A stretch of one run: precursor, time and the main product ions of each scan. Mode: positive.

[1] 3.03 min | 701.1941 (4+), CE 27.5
main peaks (25-100%): 309.280
other peaks (0-25%): 201.512; 223.855; 240.599; 283.263; 310.284; 360.051; 375.039; 395.018

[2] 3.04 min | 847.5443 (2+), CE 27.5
main peaks (25-100%): 133.086; 177.113; 283.264; 307.264
other peaks (0-25%): 123.117; 131.070; 134.090; 137.060; 137.132; 155.070; 157.782; 177.125; 194.790; 199.098; 201.112; 213.883; 221.137; 239.151; 243.123; 265.196; 283.177; 284.267; 309.279; 323.755; 327.205; 333.274; 375.205; 406.874; 419.230; 578.644

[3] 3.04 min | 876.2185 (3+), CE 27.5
main peaks (25-100%): 283.264; 309.280
other peaks (0-25%): 192.967; 194.778; 195.122; 239.151; 243.126; 264.740; 282.792; 283.292; 284.269; 300.699; 310.285; 371.232; 375.200; 394.446; 809.502; 955.516; 1294.741; 1754.138

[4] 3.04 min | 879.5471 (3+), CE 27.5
main peaks (25-100%): 309.280; 310.283
other peaks (0-25%): 195.123; 199.097; 221.139; 239.150; 243.122; 283.176; 283.265; 289.817; 311.288; 315.677; 327.199; 329.410; 341.783; 353.312; 371.230; 389.310; 415.258; 463.253; 496.343; 514.906; 752.764; 759.476; 1056.753; 1414.769

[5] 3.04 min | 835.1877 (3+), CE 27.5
main peaks (25-100%): 309.280
other peaks (0-25%): 175.097; 177.113; 195.123; 221.140; 239.150; 243.125; 265.254; 283.177; 283.266; 287.151; 310.283; 327.203; 331.178; 371.230; 389.133; 419.231; 2068.111

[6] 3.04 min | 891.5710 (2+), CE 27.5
main peaks (25-100%): 133.086; 177.113; 283.264; 307.264; 309.278
other peaks (0-25%): 125.000; 131.071; 132.268; 134.090; 137.060; 144.827; 146.389; 155.070; 169.817; 175.097; 192.083; 221.139; 283.176; 284.268; 296.459; 296.503; 308.267; 327.201; 331.178; 351.291; 419.226; 422.986; 535.897; 566.239; 586.527; 693.561; 818.409; 1632.128

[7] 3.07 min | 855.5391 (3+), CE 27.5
main peaks (25-100%): 309.279
other peaks (0-25%): 177.113; 195.123; 199.096; 221.138; 239.149; 243.123; 265.253; 283.175; 287.149; 310.283; 327.202; 331.176; 371.229; 375.203; 415.255; 419.228; 459.283; 463.257

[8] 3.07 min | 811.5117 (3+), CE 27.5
main peaks (25-100%): 309.279
other peaks (0-25%): 175.097; 177.113; 195.123; 199.096; 221.139; 239.149; 243.123; 283.176; 283.264; 287.150; 310.282; 327.202; 331.176; 371.229; 375.203; 415.253; 419.229; 463.255

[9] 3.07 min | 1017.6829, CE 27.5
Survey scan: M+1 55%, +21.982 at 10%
main peaks (25-100%): 184.074
other peaks (0-25%): 86.097; 104.107; 478.331; 496.341; 522.357

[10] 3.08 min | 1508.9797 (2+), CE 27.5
main peaks (25-100%): 459.249; 518.323
other peaks (0-25%): 510.357; 1013.659

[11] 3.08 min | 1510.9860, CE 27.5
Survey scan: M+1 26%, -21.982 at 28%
main peaks (25-100%): 104.107; 459.249; 460.253; 518.323; 519.327
other peaks (0-25%): 105.111; 146.982; 313.274; 461.255; 510.356; 520.328

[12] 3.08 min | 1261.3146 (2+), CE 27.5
main peaks (25-100%): 459.249; 518.323
other peaks (0-25%): 313.274; 460.254; 510.356; 519.327; 1013.658; 1014.661

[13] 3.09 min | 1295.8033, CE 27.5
main peaks (25-100%): 91.952; 104.107; 133.086; 309.279; 459.250; 518.324
other peaks (0-25%): 105.111; 147.909; 315.302; 315.661; 467.340; 487.001; 519.325; 566.059; 712.423

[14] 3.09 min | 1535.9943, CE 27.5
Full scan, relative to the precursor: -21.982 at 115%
main peaks (25-100%): 146.983; 459.250; 460.255; 485.264; 518.323; 519.329; 544.342; 545.341
other peaks (0-25%): 131.656; 136.753; 184.075; 188.856; 319.691; 339.288; 344.962; 486.269; 686.328; 882.649; 1341.482

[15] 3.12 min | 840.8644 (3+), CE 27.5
main peaks (25-100%): 309.279
other peaks (0-25%): 175.097; 177.113; 184.073; 195.123; 199.097; 221.139; 239.150; 243.124; 265.253; 283.176; 283.263; 287.148; 310.283; 327.202; 331.176; 371.229; 375.202; 415.257; 419.230; 496.342

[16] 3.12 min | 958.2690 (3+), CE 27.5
main peaks (25-100%): 309.280
other peaks (0-25%): 221.139; 239.150; 283.176; 287.149; 307.264; 310.283; 327.201; 331.176; 345.809; 371.229; 415.255; 463.256; 507.278; 1248.254; 1743.400

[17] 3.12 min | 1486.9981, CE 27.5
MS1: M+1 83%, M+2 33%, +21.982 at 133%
main peaks (25-100%): 104.107; 184.074; 496.341
other peaks (0-25%): 478.331; 510.358; 991.670

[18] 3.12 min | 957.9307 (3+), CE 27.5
main peaks (25-100%): 309.280
other peaks (0-25%): 199.096; 221.138; 234.444; 239.150; 240.915; 243.123; 283.176; 307.265; 310.283; 327.203; 331.176; 366.627; 371.227; 423.827; 444.888; 462.810; 507.288; 523.945; 640.152

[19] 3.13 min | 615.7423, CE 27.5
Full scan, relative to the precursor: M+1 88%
main peaks (25-100%): 89.060; 91.949; 91.954; 133.086; 185.124; 233.811; 430.451; 483.974

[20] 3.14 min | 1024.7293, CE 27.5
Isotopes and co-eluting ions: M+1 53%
main peaks (25-100%): 104.107; 184.074
other peaks (0-25%): 86.097; 89.060; 133.087; 478.330; 496.341; 511.389; 529.401

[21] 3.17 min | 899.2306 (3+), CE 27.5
main peaks (25-100%): 309.279
other peaks (0-25%): 195.124; 199.097; 239.150; 243.124; 283.177; 310.283; 327.203; 331.177; 371.231; 375.203; 415.256; 507.282

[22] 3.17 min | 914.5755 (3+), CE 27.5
main peaks (25-100%): 309.279
other peaks (0-25%): 195.123; 199.097; 221.139; 239.149; 243.123; 283.176; 307.264; 310.283; 311.287; 327.202; 331.175; 371.229; 375.203; 415.257; 419.228; 463.256; 507.284

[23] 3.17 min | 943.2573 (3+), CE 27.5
main peaks (25-100%): 309.279
other peaks (0-25%): 221.139; 239.149; 283.178; 287.154; 309.314; 310.284; 328.827; 331.178; 336.049; 345.282; 459.291; 603.260; 1482.966; 1512.870; 2177.585

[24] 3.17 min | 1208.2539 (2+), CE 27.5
main peaks (25-100%): 309.280
other peaks (0-25%): 184.238; 208.340; 283.865; 310.281; 358.025; 449.615; 871.906

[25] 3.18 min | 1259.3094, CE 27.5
main peaks (25-100%): 104.107
other peaks (0-25%): 91.952; 105.111; 190.108; 428.314; 515.316; 515.816; 533.175; 558.722

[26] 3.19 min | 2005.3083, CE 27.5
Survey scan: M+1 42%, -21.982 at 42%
main peaks (25-100%): 459.250; 518.323
other peaks (0-25%): 160.367; 174.541; 189.828; 196.834; 321.655; 409.327; 460.252; 491.995; 519.323; 526.376; 542.930; 1013.662; 1108.986; 1229.594; 1258.595

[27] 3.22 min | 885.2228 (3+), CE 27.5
main peaks (25-100%): 309.280; 310.283
other peaks (0-25%): 195.123; 199.097; 221.139; 239.149; 243.123; 283.174; 287.152; 327.202; 331.177; 371.229; 375.202; 463.257

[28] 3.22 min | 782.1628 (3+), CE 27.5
main peaks (25-100%): 309.280
other peaks (0-25%): 175.096; 177.113; 195.123; 199.096; 221.139; 239.150; 243.124; 265.254; 283.176; 283.264; 287.150; 307.264; 308.267; 310.283; 327.202; 331.176; 371.228; 375.203; 419.235; 463.257; 1495.439

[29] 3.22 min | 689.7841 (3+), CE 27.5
main peaks (25-100%): 283.265; 309.280; 310.283
other peaks (0-25%): 155.070; 175.096; 177.100; 177.113; 221.139; 269.143; 284.266; 290.878; 327.200; 439.196; 558.422; 1150.696; 1442.339

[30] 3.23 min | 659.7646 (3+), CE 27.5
main peaks (25-100%): 309.280
other peaks (0-25%): 138.884; 139.239; 144.274; 155.071; 175.097; 177.113; 195.123; 283.265; 310.284; 635.462; 1174.586; 1219.255; 1317.682; 1651.494

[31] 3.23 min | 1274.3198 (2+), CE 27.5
main peaks (25-100%): 309.280; 459.249; 518.323
other peaks (0-25%): 177.111; 230.719; 238.172; 245.837; 254.745; 320.900; 412.324; 485.266; 511.577; 519.325; 544.338; 555.613; 582.432; 2056.966

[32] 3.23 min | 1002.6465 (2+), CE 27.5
main peaks (25-100%): 309.279
other peaks (0-25%): 155.070; 177.112; 184.075; 187.961; 279.830; 310.283; 414.182; 551.541; 667.284; 938.996; 1373.885; 1532.370

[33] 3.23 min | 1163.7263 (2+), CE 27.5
main peaks (25-100%): 309.279
other peaks (0-25%): 177.111; 182.371; 187.985; 194.434; 208.028; 240.178; 301.594

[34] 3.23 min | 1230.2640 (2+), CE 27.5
main peaks (25-100%): 309.280
other peaks (0-25%): 177.112; 271.294; 412.532; 637.222; 1832.759

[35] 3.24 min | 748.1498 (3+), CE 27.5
main peaks (25-100%): 309.279
other peaks (0-25%): 155.070; 175.097; 177.113; 221.139; 239.149; 243.121; 283.175; 283.265; 287.150; 310.283; 327.202; 415.258; 459.283; 1043.068; 1228.534; 1474.662; 1767.603

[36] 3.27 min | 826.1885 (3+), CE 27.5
main peaks (25-100%): 309.279
other peaks (0-25%): 175.097; 177.113; 195.123; 199.097; 221.139; 239.149; 243.122; 283.177; 287.150; 307.265; 308.268; 310.283; 327.202; 331.176; 371.229; 375.202; 415.254; 463.253; 507.285

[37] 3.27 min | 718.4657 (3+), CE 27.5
main peaks (25-100%): 309.280
other peaks (0-25%): 155.070; 175.097; 177.113; 221.139; 239.149; 283.176; 283.263; 310.283; 327.203; 371.229; 415.255

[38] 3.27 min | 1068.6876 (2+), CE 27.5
main peaks (25-100%): 184.074; 309.280; 485.266; 486.268; 487.270; 544.340; 545.339; 546.346
other peaks (0-25%): 177.112; 215.724; 231.029; 284.890; 298.812; 325.844; 361.774; 369.719; 375.797; 381.196; 439.656; 488.273; 491.747; 491.910; 496.343; 518.328; 547.349; 712.076; 1022.852

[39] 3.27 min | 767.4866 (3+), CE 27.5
main peaks (25-100%): 309.279
other peaks (0-25%): 175.097; 177.113; 184.074; 195.123; 199.097; 239.150; 243.122; 265.255; 272.014; 283.176; 283.264; 287.150; 309.314; 310.284; 327.202; 331.177; 371.232; 417.093; 507.280; 591.943; 968.443; 1134.870

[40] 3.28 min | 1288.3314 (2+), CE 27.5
main peaks (25-100%): 459.248; 460.255; 485.267; 518.324; 519.328; 544.341; 545.342
other peaks (0-25%): 292.307; 486.265; 492.838; 1237.070; 1819.921; 2134.364

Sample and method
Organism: Mus musculus
MS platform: Thermo Q Exactive Orbitrap
This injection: treatment: dimethyl fumarate; medium: control diet; material: blood plasma; chromatography: Reversed phase; Thermo Acclaim C30 (150 x 2.1mm,3um); sample source: Plasma; diet: ctrl
Dataset: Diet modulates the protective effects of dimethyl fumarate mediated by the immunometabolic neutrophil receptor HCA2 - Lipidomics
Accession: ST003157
